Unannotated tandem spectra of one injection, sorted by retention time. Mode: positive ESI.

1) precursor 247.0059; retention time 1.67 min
78.9958 <0.08>, 79.0209 <0.09>, 90.9035 <0.19>, 97.0049 <0.06>, 99.0036 <0.07>,
108.9124 <0.12>, 124.0867 <0.08>, 125.0005 <0.14>, 125.9748 <0.09>, 140.9959 <0.28>,
143.0128 <0.46>, 143.9839 <0.42>, 153.8943 <0.16>, 159.0081 <1.00>, 166.9982 <0.06>,
168.9195 <0.29>, 168.9915 <0.39>, 171.9066 <0.35>, 186.9287 <0.58>, 187.0021 <0.80>,
204.9335 <0.06>, 219.8853 <0.06>

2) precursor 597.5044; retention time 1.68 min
95.0096 <0.16>, 136.9736 <0.13>, 166.0317 <0.10>, 170.9581 <0.08>, 241.0750 <0.07>,
321.9272 <0.07>, 340.9189 <0.07>, 395.4829 <0.13>, 442.4658 <0.11>, 489.5008 <0.09>,
498.4800 <0.07>, 519.4899 <0.28>, 519.9951 <0.15>, 528.4982 <1.00>, 529.0007 <0.27>,
529.5123 <0.10>, 529.9827 <0.07>, 537.4915 <0.10>, 538.0045 <0.10>, 545.4901 <0.25>,
545.9596 <0.22>, 565.9603 <0.11>

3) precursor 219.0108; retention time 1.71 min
91.9507 <0.04>, 97.0084 <0.04>, 108.9936 <0.03>, 117.0139 <0.10>, 125.9727 <0.06>,
139.0028 <0.04>, 140.9970 <0.13>, 141.1000 <0.03>, 141.1152 <0.04>, 143.9316 <0.05>,
143.9852 <0.41>, 144.9603 <0.06>, 145.9752 <0.08>, 152.9702 <0.06>, 153.9831 <0.03>,
159.0076 <1.00>, 163.9860 <0.03>, 174.9789 <0.03>, 196.9606 <0.04>, 200.9987 <0.08>,
205.9857 <0.06>, 219.0113 <0.20>

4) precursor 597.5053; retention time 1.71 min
154.9836 <0.08>, 172.9942 <0.07>, 247.9332 <0.12>, 248.9341 <0.06>, 256.9711 <0.06>,
319.9419 <0.09>, 321.9333 <0.13>, 453.9411 <0.13>, 498.4735 <0.08>, 499.0106 <0.07>,
519.4899 <0.29>, 519.9922 <0.10>, 520.2311 <0.06>, 520.4922 <0.08>, 528.4932 <1.00>,
528.9971 <0.35>, 529.5044 <0.13>, 537.5026 <0.26>, 545.9431 <0.08>, 545.9912 <0.11>,
547.0206 <0.06>, 565.9677 <0.06>

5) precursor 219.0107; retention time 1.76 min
70.9415 <0.04>, 99.0034 <0.07>, 122.9868 <0.06>, 125.9733 <0.04>, 140.9968 <0.20>,
143.9824 <0.30>, 152.9707 <0.04>, 158.9546 <0.11>, 159.0079 <1.00>, 161.0058 <0.05>,
161.9834 <0.04>, 219.0107 <0.06>

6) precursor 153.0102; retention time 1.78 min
78.9952 <0.16>, 79.0171 <0.12>, 88.9915 <0.08>, 90.9484 <0.08>, 97.0070 <1.00>,
101.0134 <0.54>, 101.9930 <0.07>, 104.9943 <0.24>, 108.9882 <0.09>, 109.0133 <0.16>,
110.0178 <0.41>, 115.0189 <0.08>, 118.0169 <0.27>, 119.0170 <0.07>, 122.9698 <0.33>,
123.0118 <0.18>, 132.0139 <0.18>, 133.0193 <0.11>, 138.9528 <0.07>, 140.9802 <0.57>,
141.0171 <0.50>, 142.9955 <0.11>

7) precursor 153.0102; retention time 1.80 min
78.9953 <0.25>, 79.0160 <0.06>, 83.9919 <0.09>, 87.9030 <0.05>, 88.9637 <0.09>,
90.9541 <0.08>, 90.9865 <0.07>, 97.0080 <1.00>, 101.0131 <0.09>, 108.9853 <0.06>,
109.0075 <0.08>, 109.9968 <0.06>, 118.0185 <0.09>, 122.9715 <0.12>, 123.0098 <0.24>,
124.9839 <0.08>, 138.0898 <0.05>, 140.9796 <0.24>, 141.0194 <0.07>, 141.9875 <0.09>,
142.9930 <0.10>, 143.9697 <0.05>

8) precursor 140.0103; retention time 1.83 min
74.9731 <0.06>, 76.9647 <0.09>, 78.9573 <0.08>, 78.9962 <0.50>, 79.0198 <0.19>,
80.9906 <0.44>, 88.9834 <0.07>, 97.0053 <0.47>, 99.0037 <1.00>, 100.9963 <0.15>,
101.9951 <0.07>, 104.9554 <0.06>, 110.0127 <0.15>, 111.0044 <0.07>, 118.9947 <0.07>,
119.0150 <0.09>, 121.9893 <0.08>, 124.9659 <0.40>, 126.9798 <0.07>, 127.9554 <0.18>,
127.9912 <0.09>, 137.0213 <0.09>

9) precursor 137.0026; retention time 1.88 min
77.0000 <0.03>, 77.9873 <0.22>, 79.0199 <0.06>, 86.0033 <0.08>, 86.9586 <0.04>,
86.9914 <0.58>, 90.9477 <0.07>, 95.0089 <1.00>, 95.0992 <0.03>, 95.9990 <0.63>,
97.0030 <0.08>, 99.0044 <0.05>, 102.9531 <0.06>, 104.0139 <0.31>, 109.9685 <0.03>,
116.0038 <0.14>, 116.1409 <0.04>, 116.9985 <0.04>, 125.0109 <0.05>

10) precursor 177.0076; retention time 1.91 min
76.9969 <0.05>, 79.0176 <0.03>, 86.0014 <0.32>, 86.9928 <0.21>, 87.9915 <0.10>,
91.0546 <0.03>, 95.0093 <1.00>, 96.0071 <0.31>, 97.0039 <0.15>, 104.0147 <0.58>,
105.0136 <0.17>, 106.0120 <0.04>, 108.9913 <0.06>, 116.0060 <0.26>, 117.0052 <0.15>,
118.0006 <0.11>, 118.9991 <0.03>, 125.0123 <0.12>, 126.0093 <0.08>, 146.0083 <0.06>,
147.0074 <0.10>

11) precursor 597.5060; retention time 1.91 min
136.9717 <0.11>, 154.9869 <0.15>, 170.9586 <0.14>, 172.9992 <0.12>, 183.9505 <0.06>,
293.0125 <0.06>, 386.4771 <0.07>, 395.4879 <0.09>, 411.9490 <0.08>, 453.9551 <0.12>,
472.4899 <0.10>, 507.5029 <0.13>, 516.5005 <0.05>, 519.4894 <0.24>, 519.9941 <0.20>,
525.9521 <0.06>, 528.4969 <1.00>, 529.0021 <0.20>, 529.4784 <0.08>, 537.5064 <0.11>,
546.4929 <0.09>, 565.9598 <0.16>

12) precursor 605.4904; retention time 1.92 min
137.9204 <0.06>, 138.9489 <0.06>, 152.9475 <0.75>, 153.9504 <0.06>, 155.9334 <0.27>,
170.9568 <0.56>, 188.9707 <0.23>, 321.9258 <0.13>, 342.9197 <0.06>, 489.4805 <0.06>,
527.4714 <0.06>, 536.4854 <0.14>, 545.4909 <1.00>, 545.9845 <0.16>, 546.4523 <0.06>,
546.4868 <0.08>, 546.9980 <0.08>, 565.9642 <0.16>, 566.4804 <0.14>, 567.0040 <0.06>,
575.4926 <0.21>, 575.9951 <0.07>

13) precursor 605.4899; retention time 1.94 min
132.9427 <0.07>, 152.9484 <0.75>, 155.9351 <0.36>, 170.9589 <1.00>, 173.9458 <0.08>,
188.9707 <0.19>, 247.9338 <0.13>, 249.9366 <0.07>, 256.9673 <0.08>, 453.9588 <0.07>,
454.9370 <0.07>, 489.4873 <0.10>, 535.5078 <0.06>, 545.4921 <0.91>, 545.9875 <0.18>,
546.4843 <0.19>, 546.9933 <0.09>, 564.9943 <0.06>, 565.9691 <0.14>, 566.4910 <0.19>,
575.4954 <0.25>, 576.4849 <0.09>

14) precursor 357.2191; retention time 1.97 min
117.0692 <0.09>, 139.0825 <0.07>, 146.0594 <0.15>, 149.0940 <0.10>, 159.0846 <0.06>,
160.0780 <0.28>, 183.0701 <0.11>, 184.0754 <0.10>, 185.0839 <0.08>, 196.0781 <0.20>,
197.0814 <0.09>, 209.0799 <0.16>, 224.1058 <0.39>, 232.8450 <0.08>, 237.1147 <0.10>,
248.1144 <0.09>, 266.1201 <0.07>, 266.1524 <0.09>, 294.1455 <0.12>, 295.1277 <0.07>,
312.1638 <0.08>, 357.2176 <1.00>

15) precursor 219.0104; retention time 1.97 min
78.9962 <0.05>, 81.0317 <0.06>, 97.0098 <0.10>, 99.0026 <0.11>, 122.9873 <0.05>,
125.9648 <0.09>, 134.9568 <0.05>, 140.9944 <0.21>, 142.9936 <0.07>, 143.9335 <0.14>,
143.9839 <0.68>, 144.9808 <0.05>, 145.9668 <0.05>, 156.0242 <0.06>, 157.0137 <0.05>,
158.9559 <0.20>, 159.0068 <1.00>, 161.0050 <0.06>, 161.9933 <0.08>, 182.0208 <0.05>,
217.0691 <0.05>, 219.0087 <0.06>

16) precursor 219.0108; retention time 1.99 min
80.9902 <0.03>, 106.0087 <0.05>, 113.0165 <0.04>, 117.0143 <0.03>, 120.9814 <0.04>,
122.9843 <0.06>, 125.9745 <0.11>, 134.9635 <0.06>, 140.9966 <0.18>, 142.9771 <0.03>,
143.9324 <0.04>, 143.9856 <0.41>, 144.9697 <0.05>, 145.9774 <0.08>, 157.0134 <0.09>,
158.9562 <0.07>, 159.0078 <1.00>, 161.9953 <0.04>, 163.9853 <0.07>, 176.9992 <0.04>,
180.0320 <0.04>

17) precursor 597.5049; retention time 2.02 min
95.0112 <0.07>, 120.0826 <0.10>, 154.9845 <0.07>, 168.9810 <0.06>, 170.9627 <0.08>,
395.4849 <0.07>, 424.9918 <0.05>, 451.4915 <0.06>, 451.9780 <0.05>, 481.4879 <0.05>,
499.0009 <0.05>, 507.4896 <0.05>, 509.1064 <0.04>, 519.4952 <0.20>, 528.4985 <1.00>,
529.0037 <0.14>, 529.4927 <0.08>, 537.4959 <0.17>, 538.0161 <0.06>, 545.9619 <0.09>,
558.6143 <0.04>, 565.9691 <0.06>

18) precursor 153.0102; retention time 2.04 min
78.9960 <0.21>, 79.0189 <0.05>, 80.0530 <0.06>, 90.9641 <0.03>, 91.8591 <0.04>,
97.0075 <1.00>, 101.0139 <0.15>, 102.0127 <0.04>, 104.9946 <0.04>, 108.9916 <0.05>,
109.0113 <0.16>, 110.0201 <0.17>, 118.0150 <0.05>, 123.0108 <0.11>, 140.9823 <0.13>,
141.0174 <0.10>, 141.9912 <0.04>

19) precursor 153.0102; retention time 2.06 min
78.9950 <0.64>, 88.9923 <0.17>, 90.9798 <0.07>, 94.9758 <0.06>, 97.0062 <1.00>,
101.0151 <0.54>, 104.9953 <0.69>, 108.9937 <0.33>, 109.0176 <0.09>, 109.0410 <0.09>,
110.0189 <0.58>, 111.0175 <0.08>, 118.0154 <0.20>, 123.0090 <0.58>, 127.0047 <0.13>,
128.9502 <0.06>, 132.0098 <0.08>, 138.9501 <0.13>, 139.0004 <0.14>, 140.9814 <0.51>,
141.0163 <0.37>, 141.9906 <0.40>

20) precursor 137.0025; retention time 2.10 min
76.9740 <0.04>, 77.9880 <0.20>, 78.0648 <0.05>, 79.0277 <0.04>, 86.0036 <0.28>,
86.9920 <0.59>, 87.9266 <0.06>, 87.9957 <0.17>, 88.1069 <0.04>, 95.0092 <1.00>,
95.9990 <0.79>, 97.0050 <0.06>, 99.0075 <0.04>, 104.0149 <0.38>, 105.0041 <0.06>,
108.0126 <0.07>, 116.0065 <0.15>, 116.9968 <0.04>, 125.0117 <0.21>

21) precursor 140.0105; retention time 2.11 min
78.9952 <0.06>, 86.0028 <0.05>, 88.9918 <0.04>, 90.9885 <0.10>, 97.0089 <1.00>,
99.0032 <0.55>, 101.0076 <0.05>, 102.9876 <0.13>, 104.9888 <0.06>, 106.9565 <0.04>,
109.9769 <0.03>, 110.0086 <0.09>, 115.0207 <0.04>, 117.0156 <0.23>, 124.9658 <0.34>,
125.0011 <0.04>, 125.9552 <0.06>, 127.9500 <0.04>, 127.9901 <0.06>

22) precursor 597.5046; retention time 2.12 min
136.9741 <0.11>, 152.9801 <0.06>, 154.9845 <0.08>, 170.9564 <0.08>, 191.0059 <0.05>,
259.9350 <0.05>, 285.0458 <0.05>, 416.4516 <0.05>, 431.9365 <0.07>, 444.0898 <0.07>,
451.4945 <0.09>, 498.5006 <0.09>, 519.4955 <0.20>, 519.9932 <0.09>, 528.4982 <1.00>,
529.0023 <0.22>, 529.4777 <0.06>, 537.4957 <0.08>, 545.9445 <0.09>, 545.9687 <0.08>,
565.9700 <0.08>, 566.9648 <0.05>

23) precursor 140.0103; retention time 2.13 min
76.9632 <0.13>, 78.9956 <0.33>, 79.0235 <0.11>, 80.9934 <0.18>, 88.9907 <0.17>,
90.9794 <0.09>, 96.9691 <0.09>, 97.0067 <0.81>, 99.0024 <1.00>, 101.0030 <0.08>,
106.9527 <0.14>, 110.0104 <0.29>, 110.9868 <0.07>, 111.0021 <0.07>, 116.9970 <0.08>,
122.9831 <0.07>, 124.9670 <0.63>, 125.9717 <0.11>, 126.0072 <0.06>, 126.9430 <0.07>,
127.0076 <0.14>, 137.9508 <0.06>

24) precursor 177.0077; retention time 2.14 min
76.9976 <0.03>, 86.0025 <0.28>, 86.9951 <0.10>, 87.9979 <0.05>, 95.0094 <1.00>,
96.0064 <0.30>, 97.0049 <0.09>, 104.0151 <0.54>, 105.0117 <0.12>, 106.0122 <0.04>,
108.9949 <0.08>, 109.9898 <0.04>, 116.0075 <0.16>, 117.0031 <0.07>, 117.9999 <0.12>,
125.0124 <0.10>, 126.0093 <0.07>, 146.0073 <0.04>, 147.0078 <0.04>

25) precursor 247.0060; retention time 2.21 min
90.9020 <0.21>, 97.0069 <0.04>, 99.0042 <0.08>, 109.9789 <0.04>, 118.9180 <0.07>,
125.0016 <0.21>, 125.9735 <0.06>, 140.9952 <0.12>, 143.0121 <0.48>, 143.9832 <0.37>,
144.9406 <0.05>, 145.9864 <0.06>, 153.8948 <0.39>, 159.0059 <1.00>, 168.9176 <0.27>,
168.9929 <0.40>, 171.9054 <0.54>, 171.9811 <0.10>, 186.9295 <0.64>, 187.0023 <0.62>,
189.9157 <0.13>, 204.9369 <0.09>

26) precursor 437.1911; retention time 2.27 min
107.0485 <0.03>, 135.0140 <0.03>, 152.0622 <0.04>, 158.9598 <0.05>, 161.0586 <0.03>,
179.0408 <0.04>, 207.1009 <0.03>, 207.8999 <0.03>, 214.0887 <0.04>, 214.9927 <0.03>,
216.0195 <0.04>, 219.9743 <0.03>, 220.9857 <0.03>, 240.0807 <0.03>, 258.9244 <0.04>,
292.9179 <0.03>, 301.0533 <0.03>, 307.1476 <0.05>, 325.1670 <0.29>, 326.1675 <0.06>,
358.9402 <0.04>, 437.1906 <1.00>

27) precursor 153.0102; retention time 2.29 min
78.9963 <0.44>, 88.9921 <0.09>, 89.0703 <0.08>, 90.9799 <0.15>, 96.9772 <0.07>,
97.0083 <1.00>, 100.9954 <0.07>, 101.0155 <0.41>, 104.9955 <0.32>, 108.9899 <0.18>,
109.0139 <0.24>, 110.0179 <0.05>, 115.0256 <0.08>, 118.0149 <0.18>, 120.0101 <0.08>,
123.0091 <0.33>, 132.0152 <0.06>, 137.0220 <0.06>, 139.0051 <0.15>, 140.9791 <0.23>,
141.0177 <0.36>, 141.9883 <0.08>

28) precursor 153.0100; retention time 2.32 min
74.9291 <0.22>, 78.9958 <0.34>, 90.9801 <0.09>, 97.0080 <1.00>, 101.0152 <0.28>,
104.9963 <0.08>, 108.9913 <0.14>, 109.0103 <0.17>, 110.0205 <0.14>, 114.9098 <0.05>,
118.0174 <0.18>, 122.9691 <0.09>, 123.0111 <0.31>, 123.9815 <0.06>, 124.9865 <0.05>,
125.0080 <0.05>, 139.0094 <0.08>, 140.9848 <0.14>, 141.0182 <0.25>, 141.9818 <0.05>,
143.9705 <0.07>, 150.9721 <0.05>

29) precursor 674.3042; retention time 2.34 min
70.0636 <0.04>, 87.0738 <0.02>, 112.0861 <0.07>, 115.0866 <0.03>, 120.0810 <0.16>,
157.0770 <0.13>, 157.1091 <0.02>, 158.0773 <0.02>, 185.0727 <0.06>, 235.1093 <0.13>,
239.0815 <0.13>, 287.1542 <0.04>, 300.0983 <0.02>, 304.1765 <0.02>, 347.2198 <0.02>,
391.2064 <0.02>, 395.1806 <0.02>, 542.2640 <0.02>, 559.2805 <0.04>, 646.3112 <0.02>,
657.2757 <0.02>, 674.3071 <1.00>

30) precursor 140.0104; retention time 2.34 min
76.9605 <0.06>, 78.9582 <0.10>, 78.9977 <0.06>, 79.0211 <0.09>, 80.9786 <0.08>,
88.9924 <0.08>, 97.0079 <1.00>, 99.0045 <0.53>, 101.9920 <0.07>, 104.8646 <0.15>,
106.9526 <0.09>, 109.0032 <0.09>, 110.0094 <0.08>, 117.0131 <0.16>, 119.0117 <0.17>,
120.9723 <0.07>, 122.9704 <0.13>, 123.9768 <0.08>, 124.9654 <0.24>, 125.9727 <0.32>,
126.9804 <0.10>, 127.9515 <0.13>

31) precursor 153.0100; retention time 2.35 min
72.9335 <0.14>, 74.9296 <0.17>, 78.9963 <0.62>, 79.0213 <0.07>, 90.9920 <0.15>,
92.9490 <0.06>, 97.0067 <1.00>, 100.9970 <0.09>, 101.0127 <0.31>, 104.9976 <0.44>,
108.9910 <0.14>, 109.0140 <0.20>, 110.0208 <0.40>, 114.0029 <0.10>, 120.9388 <0.08>,
122.9700 <0.17>, 126.9998 <0.20>, 132.0157 <0.15>, 139.0001 <0.14>, 140.9795 <0.33>,
141.0181 <0.40>, 141.9880 <0.22>

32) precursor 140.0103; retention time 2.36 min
76.9650 <0.07>, 78.9971 <0.24>, 79.0185 <0.05>, 80.9915 <0.46>, 87.0380 <0.10>,
88.9889 <0.23>, 93.9857 <0.08>, 97.0081 <0.76>, 99.0043 <1.00>, 101.9968 <0.16>,
106.9749 <0.05>, 109.9622 <0.05>, 109.9779 <0.12>, 110.0081 <0.14>, 115.0072 <0.07>,
116.9961 <0.06>, 118.9913 <0.10>, 122.9667 <0.07>, 124.9649 <0.28>, 125.9760 <0.12>,
127.9858 <0.07>, 129.9562 <0.06>

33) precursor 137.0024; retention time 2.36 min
76.9977 <0.11>, 77.9848 <0.25>, 78.9904 <0.04>, 86.0033 <0.19>, 86.9922 <0.72>,
87.9279 <0.05>, 87.9998 <0.04>, 93.0698 <0.03>, 95.0093 <1.00>, 95.9979 <0.63>,
96.1225 <0.05>, 97.0035 <0.03>, 99.0059 <0.03>, 101.9979 <0.06>, 104.0142 <0.23>,
104.9994 <0.05>, 105.0101 <0.05>, 116.0058 <0.18>, 117.0002 <0.04>

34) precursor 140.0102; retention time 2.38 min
78.9973 <0.23>, 80.9916 <0.23>, 87.9530 <0.09>, 88.9956 <0.25>, 97.0072 <0.96>,
98.0055 <0.10>, 99.0038 <1.00>, 100.9964 <0.06>, 101.9926 <0.11>, 103.9646 <0.06>,
106.0094 <0.06>, 106.9526 <0.08>, 110.0075 <0.28>, 117.0066 <0.10>, 119.0163 <0.07>,
120.9893 <0.06>, 123.9856 <0.06>, 124.9633 <0.13>, 125.0031 <0.08>, 125.9168 <0.08>,
125.9728 <0.23>, 126.9854 <0.07>

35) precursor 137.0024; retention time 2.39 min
76.9991 <0.08>, 77.9877 <0.18>, 78.9791 <0.03>, 86.0035 <0.26>, 86.9620 <0.03>,
86.9917 <0.54>, 87.9981 <0.03>, 95.0097 <1.00>, 95.9989 <0.68>, 96.9990 <0.12>,
98.9963 <0.05>, 100.0036 <0.03>, 104.0142 <0.42>, 109.9886 <0.04>, 116.0099 <0.11>,
125.0118 <0.06>

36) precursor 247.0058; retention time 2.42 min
90.9031 <0.16>, 99.0046 <0.04>, 108.9145 <0.06>, 109.9772 <0.08>, 117.0202 <0.04>,
118.9147 <0.03>, 125.0016 <0.22>, 125.9722 <0.05>, 126.9261 <0.05>, 140.9959 <0.15>,
143.0141 <0.54>, 143.9841 <0.42>, 153.8771 <0.05>, 153.8959 <0.16>, 159.0076 <1.00>,
168.9191 <0.36>, 168.9916 <0.34>, 171.9044 <0.47>, 186.9289 <0.64>, 187.0036 <0.51>,
189.9167 <0.14>, 204.9387 <0.07>

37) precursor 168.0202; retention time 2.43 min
72.9337 <0.05>, 78.0135 <0.07>, 84.9576 <0.06>, 88.0104 <0.08>, 91.9887 <0.12>,
92.9912 <0.13>, 100.0005 <0.67>, 101.0045 <0.56>, 101.9981 <1.00>, 102.9966 <0.09>,
108.0175 <0.86>, 109.0070 <0.35>, 110.0068 <0.25>, 111.0053 <0.14>, 114.0786 <0.05>,
118.0168 <0.07>, 119.0018 <0.06>, 120.9796 <0.10>, 133.9892 <0.06>, 137.0093 <0.06>,
138.0191 <0.40>, 138.9885 <0.09>

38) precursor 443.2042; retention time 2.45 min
77.0317 <0.07>, 77.0586 <0.05>, 79.0220 <0.05>, 81.0702 <0.35>, 96.0063 <0.07>,
107.0848 <0.08>, 113.0344 <1.00>, 114.0368 <0.14>, 115.0398 <0.16>, 133.0480 <0.05>,
153.1243 <0.05>, 157.0317 <0.06>, 175.0766 <0.05>, 183.1219 <0.05>, 184.1172 <0.07>,
202.0230 <0.07>, 230.1069 <0.11>, 239.1884 <0.09>, 245.0769 <0.20>, 269.0714 <0.05>,
299.9445 <0.05>, 385.1558 <0.06>

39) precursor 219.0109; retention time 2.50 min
78.9958 <0.12>, 79.0186 <0.04>, 90.9931 <0.06>, 97.0030 <0.11>, 97.9932 <0.09>,
108.9428 <0.04>, 127.9539 <0.05>, 129.0094 <0.04>, 140.9988 <0.18>, 141.9977 <0.06>,
143.9855 <0.41>, 144.9897 <0.04>, 157.0133 <0.08>, 158.9351 <0.05>, 158.9559 <0.15>,
159.0084 <1.00>, 160.0111 <0.06>, 162.0035 <0.05>, 162.9742 <0.05>, 178.9485 <0.06>,
200.9989 <0.04>, 219.0111 <0.23>

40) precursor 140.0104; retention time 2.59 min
76.9604 <0.10>, 78.9963 <0.20>, 80.0179 <0.09>, 80.9962 <0.24>, 97.0077 <0.87>,
98.9841 <0.06>, 99.0046 <1.00>, 99.9944 <0.09>, 101.9936 <0.27>, 106.0120 <0.12>,
106.9561 <0.06>, 106.9904 <0.08>, 107.9751 <0.07>, 108.9975 <0.06>, 110.0093 <0.09>,
111.0037 <0.10>, 114.1390 <0.07>, 115.0215 <0.07>, 117.0172 <0.10>, 119.0175 <0.09>,
124.0204 <0.13>, 124.9641 <0.29>

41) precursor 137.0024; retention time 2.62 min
74.0087 <0.03>, 76.9968 <0.05>, 77.9878 <0.20>, 78.9906 <0.04>, 86.0028 <0.21>,
86.9924 <0.74>, 87.9271 <0.08>, 87.9992 <0.06>, 95.0100 <1.00>, 95.9990 <0.67>,
97.0029 <0.07>, 99.0070 <0.05>, 102.9532 <0.05>, 104.0150 <0.44>, 105.0105 <0.06>,
108.0100 <0.07>, 116.0071 <0.24>, 116.9958 <0.04>, 125.0082 <0.07>

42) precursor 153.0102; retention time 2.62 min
74.9290 <0.21>, 78.9976 <0.51>, 79.0186 <0.19>, 81.0013 <0.06>, 90.9464 <0.05>,
90.9793 <0.12>, 94.9761 <0.07>, 97.0076 <1.00>, 101.0121 <0.16>, 104.9943 <0.04>,
108.9601 <0.06>, 108.9910 <0.12>, 110.0195 <0.06>, 118.0188 <0.06>, 122.9693 <0.04>,
123.0100 <0.23>, 123.9781 <0.12>, 126.9988 <0.05>, 140.9819 <0.25>, 141.0166 <0.35>,
141.9869 <0.11>, 143.0014 <0.07>

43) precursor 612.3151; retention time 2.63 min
112.0879 <0.11>, 120.0807 <0.22>, 141.0681 <0.16>, 166.0908 <0.17>, 183.0870 <0.16>,
194.1293 <0.10>, 195.1138 <0.61>, 196.1193 <0.08>, 211.1608 <0.08>, 228.1773 <0.07>,
237.1366 <0.65>, 238.1350 <0.07>, 241.1203 <0.12>, 300.1656 <0.34>, 404.2301 <0.09>,
421.2580 <0.29>, 447.1856 <0.07>, 447.2370 <1.00>, 448.2365 <0.41>, 449.2431 <0.06>,
596.3229 <0.10>, 612.3178 <1.00>

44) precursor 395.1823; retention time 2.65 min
71.0482 <0.04>, 79.0528 <0.05>, 81.0683 <0.33>, 82.0706 <0.04>, 91.0555 <0.06>,
92.0575 <0.06>, 93.0711 <0.11>, 95.0496 <0.07>, 96.0591 <0.05>, 105.0435 <0.03>,
105.0697 <0.11>, 107.0862 <0.10>, 109.0658 <0.30>, 109.1009 <0.12>, 113.0361 <0.63>,
114.0379 <0.06>, 123.0815 <0.10>, 123.1165 <0.24>, 133.1031 <0.23>, 151.1127 <1.00>,
152.1183 <0.14>, 257.0169 <0.04>

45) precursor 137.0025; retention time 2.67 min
76.9963 <0.03>, 77.9863 <0.14>, 78.0119 <0.03>, 86.0025 <0.21>, 86.9927 <0.58>,
87.9928 <0.03>, 92.9806 <0.03>, 95.0093 <1.00>, 95.9981 <0.46>, 97.0051 <0.04>,
104.0152 <0.36>, 107.0018 <0.05>, 116.0071 <0.15>, 125.0138 <0.09>

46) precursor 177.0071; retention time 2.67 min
76.9968 <0.07>, 77.9875 <0.08>, 86.0028 <0.33>, 86.9947 <0.17>, 87.9924 <0.06>,
95.0090 <1.00>, 96.0050 <0.30>, 97.0060 <0.14>, 104.0150 <0.47>, 105.0117 <0.12>,
106.9990 <0.04>, 108.9934 <0.12>, 116.0058 <0.23>, 117.0038 <0.15>, 118.0003 <0.05>,
125.0120 <0.13>, 126.0111 <0.07>, 146.0095 <0.06>, 147.0069 <0.10>

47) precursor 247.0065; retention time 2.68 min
90.9019 <0.24>, 92.9008 <0.03>, 108.9151 <0.06>, 109.9774 <0.04>, 125.0020 <0.15>,
125.9751 <0.08>, 126.9236 <0.06>, 140.9970 <0.20>, 143.0132 <0.45>, 143.9832 <0.35>,
153.8933 <0.18>, 159.0079 <1.00>, 168.9165 <0.31>, 168.9919 <0.28>, 169.9938 <0.04>,
171.9046 <0.35>, 171.9785 <0.05>, 186.9283 <0.47>, 187.0017 <0.57>, 188.9247 <0.05>,
189.9144 <0.10>, 204.9389 <0.06>

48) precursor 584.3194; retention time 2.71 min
112.0884 <0.15>, 120.0804 <0.07>, 140.0806 <0.04>, 141.0664 <0.08>, 167.1215 <0.06>,
170.9580 <0.06>, 183.0882 <0.05>, 184.0954 <0.04>, 194.1309 <0.08>, 195.1166 <0.21>,
213.1458 <0.04>, 237.1337 <0.45>, 238.1373 <0.05>, 254.1650 <0.05>, 273.2031 <0.21>,
282.1596 <0.04>, 288.1345 <0.05>, 299.1831 <0.73>, 300.1842 <0.16>, 464.2630 <1.00>,
465.2678 <0.13>, 566.3173 <0.07>

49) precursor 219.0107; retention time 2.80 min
78.0078 <0.06>, 78.9969 <0.06>, 96.8712 <0.10>, 98.9564 <0.04>, 122.9850 <0.10>,
134.1068 <0.04>, 134.9588 <0.10>, 135.0484 <0.04>, 139.9994 <0.12>, 140.9964 <0.28>,
143.9315 <0.07>, 143.9855 <0.64>, 145.9810 <0.12>, 147.0733 <0.04>, 158.9549 <0.17>,
159.0083 <1.00>, 161.9917 <0.05>, 167.0046 <0.05>, 170.9921 <0.05>, 179.0182 <0.04>,
201.1119 <0.05>, 219.0112 <0.12>

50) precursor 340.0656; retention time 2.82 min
79.0207 <0.54>, 110.9759 <0.23>, 128.9856 <0.23>, 134.9782 <0.24>, 176.9907 <0.19>,
188.9927 <0.25>, 194.0188 <0.21>, 199.0158 <0.65>, 207.0141 <1.00>, 208.0231 <0.85>,
215.0297 <0.31>, 216.0177 <0.48>, 222.0366 <0.77>, 229.0187 <0.23>, 231.0391 <0.24>,
238.0224 <0.23>, 252.0397 <0.96>, 293.0432 <0.20>, 305.0464 <0.32>, 306.0538 <0.20>,
319.0597 <0.36>, 337.0754 <0.22>

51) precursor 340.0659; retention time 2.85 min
79.0214 <0.22>, 128.9845 <0.28>, 134.9789 <0.36>, 152.9908 <0.19>, 165.0260 <0.19>,
188.0251 <0.17>, 193.9921 <0.22>, 194.0269 <0.19>, 199.0182 <0.81>, 207.0147 <1.00>,
208.0197 <0.79>, 213.0304 <0.16>, 216.0217 <0.54>, 222.0414 <0.32>, 237.0174 <0.21>,
238.0258 <0.19>, 252.0398 <0.72>, 271.0554 <0.36>, 273.0487 <0.19>, 306.0493 <0.22>,
319.0640 <0.22>, 320.0556 <0.18>

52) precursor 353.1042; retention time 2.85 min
205.0658 <0.07>, 234.0594 <0.07>, 249.0550 <0.13>, 261.0546 <0.25>, 263.0745 <0.09>,
276.0728 <0.08>, 277.0480 <0.08>, 279.0650 <0.71>, 280.0700 <0.08>, 289.0505 <0.28>,
295.0604 <0.20>, 307.0601 <0.50>, 307.1028 <0.14>, 308.0666 <0.09>, 322.0838 <1.00>,
323.0587 <0.48>, 323.0900 <0.28>, 335.0890 <0.27>, 336.0950 <0.09>, 338.0759 <0.38>,
339.0754 <0.07>, 353.1026 <0.43>

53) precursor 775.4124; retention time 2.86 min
134.0965 <0.66>, 139.0882 <0.16>, 157.0982 <0.37>, 159.0925 <0.31>, 164.1439 <0.31>,
170.0614 <0.37>, 178.1595 <0.17>, 235.1437 <0.63>, 255.1168 <0.21>, 258.1490 <0.14>,
263.1406 <0.17>, 291.1623 <0.42>, 292.1597 <0.14>, 296.1863 <0.20>, 297.1883 <0.18>,
408.2141 <0.57>, 409.2194 <0.42>, 410.2219 <0.14>, 747.4183 <0.17>, 748.4324 <0.13>,
757.4109 <0.18>, 775.4202 <1.00>

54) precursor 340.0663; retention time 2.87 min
79.0196 <0.39>, 97.9676 <0.21>, 146.9915 <0.33>, 161.0940 <0.26>, 162.9758 <0.24>,
175.9874 <0.22>, 179.0274 <0.27>, 190.0102 <0.24>, 199.0197 <1.00>, 207.0156 <0.35>,
208.0229 <0.56>, 216.0212 <0.75>, 222.0376 <0.69>, 223.1248 <0.26>, 231.0416 <0.34>,
243.0480 <0.30>, 251.0523 <0.20>, 252.0384 <0.61>, 266.0338 <0.23>, 279.0424 <0.19>,
319.0493 <0.25>, 321.0454 <0.31>

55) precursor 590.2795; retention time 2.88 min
92.0471 <0.05>, 120.0459 <0.53>, 121.0477 <0.07>, 144.0848 <0.05>, 162.0579 <0.06>,
174.0929 <0.05>, 176.0715 <0.06>, 188.1052 <0.05>, 198.1038 <0.07>, 202.0873 <0.05>,
212.1107 <0.06>, 213.1284 <0.05>, 230.1216 <0.06>, 240.1048 <0.06>, 258.1093 <0.05>,
376.1925 <0.05>, 394.1976 <0.07>, 406.2333 <0.05>, 434.2438 <0.07>, 452.2358 <0.05>,
512.2665 <1.00>, 513.2700 <0.32>

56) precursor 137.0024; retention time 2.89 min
76.9971 <0.07>, 77.9867 <0.28>, 80.0110 <0.04>, 86.0025 <0.37>, 86.9925 <0.98>,
87.9980 <0.06>, 95.0094 <1.00>, 95.9989 <0.82>, 97.0013 <0.08>, 99.0090 <0.03>,
104.0147 <0.42>, 106.9998 <0.06>, 113.0187 <0.06>, 116.0049 <0.14>, 125.0145 <0.06>

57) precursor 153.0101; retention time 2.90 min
76.9063 <0.06>, 78.9951 <0.17>, 79.0189 <0.14>, 80.9084 <0.11>, 87.0032 <0.14>,
89.9027 <0.07>, 97.0074 <1.00>, 100.0060 <0.09>, 104.9949 <0.31>, 108.9133 <0.08>,
109.0142 <0.10>, 111.0225 <0.10>, 116.9244 <0.18>, 118.0164 <0.10>, 124.9868 <0.08>,
132.0179 <0.10>, 136.9667 <0.07>, 137.0173 <0.04>, 140.9829 <0.08>, 141.0177 <0.24>,
141.9866 <0.15>, 142.9946 <0.14>

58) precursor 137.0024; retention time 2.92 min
76.9974 <0.06>, 77.9872 <0.23>, 86.0026 <0.21>, 86.9310 <0.04>, 86.9921 <1.00>,
87.9228 <0.04>, 95.0091 <0.93>, 95.9987 <0.65>, 97.0040 <0.14>, 104.0139 <0.36>,
107.0024 <0.04>, 107.9903 <0.05>, 108.0137 <0.03>, 109.9888 <0.09>, 116.0067 <0.12>,
125.0108 <0.05>

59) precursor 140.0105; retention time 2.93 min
78.9958 <0.42>, 79.0195 <0.13>, 88.9904 <0.12>, 90.9889 <0.17>, 97.0075 <1.00>,
99.0017 <0.65>, 101.9934 <0.20>, 102.9986 <0.26>, 106.9942 <0.17>, 110.0105 <0.20>,
111.0073 <0.26>, 115.0164 <0.13>, 117.0181 <0.22>, 119.0146 <0.21>, 122.9862 <0.12>,
124.9672 <0.12>, 125.9734 <0.08>, 129.9688 <0.15>, 133.9911 <0.15>, 136.9321 <0.07>

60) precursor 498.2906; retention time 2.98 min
107.0858 <0.06>, 121.1021 <0.05>, 138.0923 <0.08>, 145.1007 <0.09>, 166.0861 <0.09>,
169.1022 <0.05>, 179.1426 <0.05>, 185.1307 <0.04>, 206.1143 <0.06>, 220.1685 <0.12>,
271.1700 <0.07>, 324.2329 <0.07>, 338.2462 <0.06>, 341.2502 <0.06>, 342.2469 <0.05>,
366.2440 <0.23>, 367.2518 <0.06>, 384.2549 <0.65>, 385.2601 <0.22>, 402.2647 <0.19>,
420.2752 <1.00>, 421.2778 <0.22>

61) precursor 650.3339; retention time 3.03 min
196.0755 <0.11>, 248.1092 <0.25>, 276.1015 <0.45>, 277.1054 <0.13>, 290.1182 <0.16>,
304.1363 <0.20>, 317.2082 <0.21>, 318.1133 <0.25>, 344.1622 <0.24>, 386.1766 <0.19>,
510.2255 <0.18>, 534.2515 <0.35>, 535.2570 <0.13>, 574.2837 <0.61>, 575.2818 <0.15>,
586.3198 <0.14>, 604.3328 <0.72>, 605.3320 <0.25>, 614.3112 <0.25>, 632.3243 <1.00>,
633.3322 <0.22>, 650.3370 <0.99>

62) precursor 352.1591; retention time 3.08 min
84.0793 <0.47>, 138.0898 <0.11>, 181.0524 <0.08>, 187.0730 <0.13>, 194.0510 <0.12>,
202.0743 <0.11>, 214.0753 <0.09>, 215.0592 <0.09>, 218.0641 <0.11>, 219.0578 <0.09>,
222.0467 <0.08>, 237.1072 <0.09>, 242.0691 <0.18>, 260.0799 <0.12>, 299.1444 <0.08>,
307.1490 <0.83>, 313.1506 <0.64>, 313.3780 <0.09>, 316.1547 <0.10>, 322.1547 <1.00>,
322.6574 <0.14>, 323.1654 <0.10>

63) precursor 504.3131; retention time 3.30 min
105.0687 <0.08>, 145.1039 <0.08>, 167.0705 <0.05>, 168.0821 <0.17>, 180.0783 <0.07>,
181.0889 <0.14>, 182.0959 <0.05>, 196.1134 <1.00>, 197.1154 <0.09>, 198.1270 <0.13>,
199.1428 <0.05>, 210.1237 <0.05>, 234.1305 <0.07>, 250.1537 <0.05>, 276.1721 <0.14>,
290.1843 <0.06>, 355.2278 <0.05>, 379.2527 <0.05>, 410.2465 <0.05>, 468.2949 <0.10>,
486.3021 <0.21>, 504.3067 <0.38>

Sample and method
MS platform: Maxis II HD Bruker q-TOF
Run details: run type: standard
Study: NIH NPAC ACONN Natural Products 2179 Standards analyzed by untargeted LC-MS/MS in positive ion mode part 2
